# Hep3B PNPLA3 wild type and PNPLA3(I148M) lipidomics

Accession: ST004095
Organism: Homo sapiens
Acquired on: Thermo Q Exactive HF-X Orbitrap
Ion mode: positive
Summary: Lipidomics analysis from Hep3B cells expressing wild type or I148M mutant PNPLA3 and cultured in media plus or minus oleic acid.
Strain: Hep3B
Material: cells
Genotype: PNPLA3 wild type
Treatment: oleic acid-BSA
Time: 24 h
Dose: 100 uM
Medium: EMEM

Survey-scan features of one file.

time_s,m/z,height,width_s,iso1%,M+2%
1267,232.9651,2.4e6,5,-,-
1268,923.5857,5.6e6,5,-,-
1268,1823.6123,4.2e6,5,95,-
1269,202.0682,6.8e6,5,-,-
1269,214.4529,6.4e6,11,-,-
1269,201.9567,5.3e6,5,-,-
1269,202.1797,4.5e6,5,-,-
1269,302.7891,2.2e6,7,-,-
1269,226.4608,2.4e6,5,-,-
1270,913.8649,7.9e6,5,-,-
1270,1797.5881,4.5e6,5,-,-
1270,929.8363,4.2e6,5,-,-
1270,226.2037,3.9e6,6,-,-
1270,226.2102,3.9e6,6,-,-
1270,925.7628,3.5e6,6,-,-
1270,302.7914,2.5e6,12,-,-
1270,226.4548,2.4e6,5,-,-
1272,614.4837,2.6e6,9,-,-
1272,219.9509,2.1e6,5,-,-
1272,872.2391,1.9e6,5,-,-
1273,219.6999,3.4e6,5,-,-
1273,1503.3886,3.1e6,6,-,-
1273,1006.8783,2.9e6,5,-,-
1273,219.7063,2.3e6,6,-,-
1273,282.2790,1.1e6,20,-,-
1274,1744.5486,4.4e6,4,118,84
1274,936.8502,2.3e6,4,-,-
1275,899.7451,4.7e6,5,61,-
1275,1718.5421,3.9e6,4,154,-
1275,1476.3727,2.4e6,4,-,-
1275,967.8792,2.0e6,40,-,-
1275,213.4473,1.6e6,4,-,-
1275,213.2021,1.4e6,4,-,-
1276,909.8313,5.0e6,5,-,-
1276,1501.3846,5.0e6,7,96,-
1276,1754.6201,2.2e6,5,-,-
1276,1528.4051,2.1e6,6,-,-
1276,1779.6318,2.0e6,4,-,-
1276,213.1963,1.6e6,4,-,-
1277,873.7301,4.9e6,5,56,-
1277,980.8644,3.0e6,6,63,-
1277,760.6720,1.2e6,15,-,-
1277,679.6342,8.6e5,13,-,-
1278,1315.2032,5.3e6,5,130,70
1278,935.8023,4.2e6,5,61,-
1278,1237.1563,2.9e6,5,107,52
1278,994.8776,2.9e6,5,66,-
1278,1859.7234,2.8e6,4,119,81
1278,671.5741,2.6e6,4,-,-
1278,1013.8491,2.2e6,4,89,-
1278,664.4573,1.8e6,10,-,-
1278,640.6044,1.7e6,5,-,-
1278,243.2107,1.5e6,5,-,-
1278,287.2730,1.4e6,4,-,-
1278,259.2419,1.4e6,4,-,-
1278,215.1793,1.1e6,4,-,-
1278,747.6634,1.1e6,11,-,-
1278,1020.8993,9.4e5,7,-,-
1279,1807.6918,6.2e6,4,122,83
1279,1289.1883,5.2e6,6,123,66
1279,614.5871,3.0e6,4,49,-
1279,961.8179,2.3e6,9,76,-
1279,1194.1142,1.7e6,4,-,-
1279,697.5896,1.6e6,5,-,-
1279,1886.7415,1.5e6,4,-,-
1279,707.6057,1.2e6,13,-,-
1279,257.2262,1.2e6,4,-,-
1279,1833.7036,1.2e6,4,-,-
1279,229.1949,9.2e5,4,-,-
1279,290.2688,8.1e5,11,-,-
1279,739.7032,7.4e5,12,-,-
1279,822.7554,6.0e5,9,-,-
1279,916.8325,3.9e6,5,65,-
1279,968.8660,2.7e6,8,90,-
1279,383.3670,2.4e6,5,-,-
1279,1341.2188,2.3e6,5,119,52
1279,1251.1700,1.2e6,4,-,-
1279,1038.9105,9.4e5,9,-,-
1279,565.5664,8.8e5,14,-,-
1279,468.3893,6.9e5,13,-,-
1279,285.2423,6.4e5,13,-,-
1280,949.8186,6.9e6,5,59,26
1280,987.8334,3.5e6,6,60,-
1280,1000.8897,2.7e6,5,57,26
1280,903.8195,2.5e6,21,-,-
1280,645.5813,2.4e6,5,42,-
1280,965.7937,2.1e6,5,69,-
1280,391.2839,1.4e6,13,-,-
1280,556.4417,9.8e5,17,-,-
1280,273.1847,9.3e5,5,-,-
1280,1003.8081,8.0e5,5,80,-
1280,452.3942,7.9e5,22,-,-
1280,875.7902,7.8e5,11,-,-
1280,504.0411,7.5e5,10,-,-
1280,211.1328,6.4e5,10,-,-
1280,1329.2187,6.3e5,9,101,-
1280,1831.6631,5.4e5,5,-,-
1281,1367.2354,1.9e6,5,73,-
1281,383.3305,1.5e6,5,-,-
1281,955.8516,1.1e6,4,-,-
1281,1846.6796,1.1e6,5,78,-
1281,512.3007,8.7e5,13,-,-
1281,888.8364,7.5e5,5,-,-
1281,1858.6823,7.4e5,5,-,-
1282,890.8171,5.4e6,5,57,-
1282,1394.2554,1.3e6,5,-,-
1282,851.7885,1.1e6,13,-,-
1282,739.5752,1.0e6,5,-,-
1282,1567.4332,8.2e5,5,96,-
1282,927.0454,7.4e5,5,-,-
1282,229.7080,6.8e5,5,-,-
1282,977.7942,6.1e5,6,-,-
1282,1883.6924,5.7e5,7,131,-
1282,1355.2383,5.6e5,8,-,-
1282,384.3469,5.3e5,11,-,-
1283,974.8734,7.2e6,5,65,20
1283,723.6016,5.6e6,15,52,-
1283,862.8219,5.5e6,5,67,-
1283,939.7777,5.3e6,6,62,28
1283,902.8176,3.3e6,16,-,-
1283,1819.6633,2.2e6,5,119,-
1283,617.5503,1.5e6,7,-,-
1283,1419.2647,1.5e6,4,-,-
1283,942.8482,1.4e6,5,74,-
1283,589.5558,1.2e6,4,60,-
1283,658.5090,1.2e6,16,-,-
1283,1027.9124,1.1e6,12,71,-
1283,584.4731,1.0e6,13,-,-
1283,1619.4659,9.7e5,4,155,-
1283,964.9053,8.3e5,13,-,-
1283,246.1012,8.0e5,13,-,-
1283,743.6776,7.6e5,12,-,-
1283,708.6086,6.3e5,12,-,-
1283,1051.9140,5.7e5,8,84,-
1284,619.5659,7.5e6,6,42,9
1284,683.6078,4.2e6,34,-,-
1284,591.5346,3.2e6,8,41,-
1284,1793.6475,2.6e6,5,127,81
1284,864.7971,1.3e6,5,70,-
1284,1594.4523,1.2e6,9,-,-
1284,546.2850,7.1e5,13,-,-
1285,948.8579,7.3e6,5,58,19
1285,913.7619,4.0e6,6,63,31
1285,1767.6348,2.4e6,5,118,70
1285,1060.9262,2.0e6,8,101,60
1285,1039.8660,1.5e6,5,54,-
1285,563.5392,1.3e6,6,-,-
1285,271.1515,9.9e5,12,-,-
1285,885.0874,9.5e5,4,-,-
1285,761.5867,7.2e5,10,-,-
1285,716.5522,6.8e5,13,-,-
1285,786.5994,6.1e5,11,-,-
1286,876.8017,3.6e6,16,51,-
1286,850.7847,1.8e6,15,-,-
1286,1004.9574,6.1e5,4,-,-
1287,593.5500,4.3e6,5,45,-
1287,836.8060,3.8e6,5,51,-
1287,367.3357,1.1e6,12,-,-
1287,600.4682,1.0e6,12,-,-
1288,871.7724,6.4e6,4,68,22
1288,996.8943,3.1e6,8,86,-
1288,565.5187,2.0e6,9,36,-
1288,381.3513,2.0e6,4,33,-
1288,887.7474,2.0e6,4,-,-
1288,923.8470,1.6e6,5,-,-
1288,760.5834,1.6e6,23,-,-
1288,1065.9262,1.1e6,5,-,-
1288,234.0970,9.0e5,12,-,-
1288,723.5101,7.5e5,5,64,-
1288,680.6374,7.2e5,13,-,-
1288,688.5211,7.0e5,12,-,-
1288,1030.8274,5.8e5,4,-,-
1288,408.3683,5.4e5,11,-,-
1288,1291.2033,5.0e6,4,96,-
1288,654.6184,2.3e6,4,-,-
1288,1013.8486,2.2e6,5,-,-
1288,981.8635,1.9e6,3,-,-
1288,980.8641,1.9e6,4,-,-
1288,313.1432,1.1e6,13,-,-
1288,756.6641,1.0e6,4,-,-
1288,1023.9107,7.9e5,5,-,-
1288,1064.9214,7.3e5,6,-,-
1288,256.2632,6.9e5,13,-,-
1288,909.8621,6.8e5,4,-,-
1288,688.6340,6.1e5,10,-,-
1289,1381.2501,6.0e6,4,94,53
1289,749.6204,3.7e6,5,51,-
1289,657.5929,3.3e6,228,-,-
1289,771.6754,1.5e6,4,-,-
1289,726.6908,8.6e5,13,-,-
1290,512.4157,9.9e5,15,-,-
1291,979.8086,7.9e6,5,76,24
1291,1000.9247,5.6e6,5,54,-
1291,950.2585,5.0e6,5,-,-
1291,967.6182,4.8e6,5,-,-
1291,968.6361,3.3e6,4,-,-
1291,951.2479,3.3e6,4,-,-
1291,999.9085,3.2e6,5,-,-
1291,1925.7412,2.4e6,5,134,-
1291,717.6130,1.1e6,19,-,-
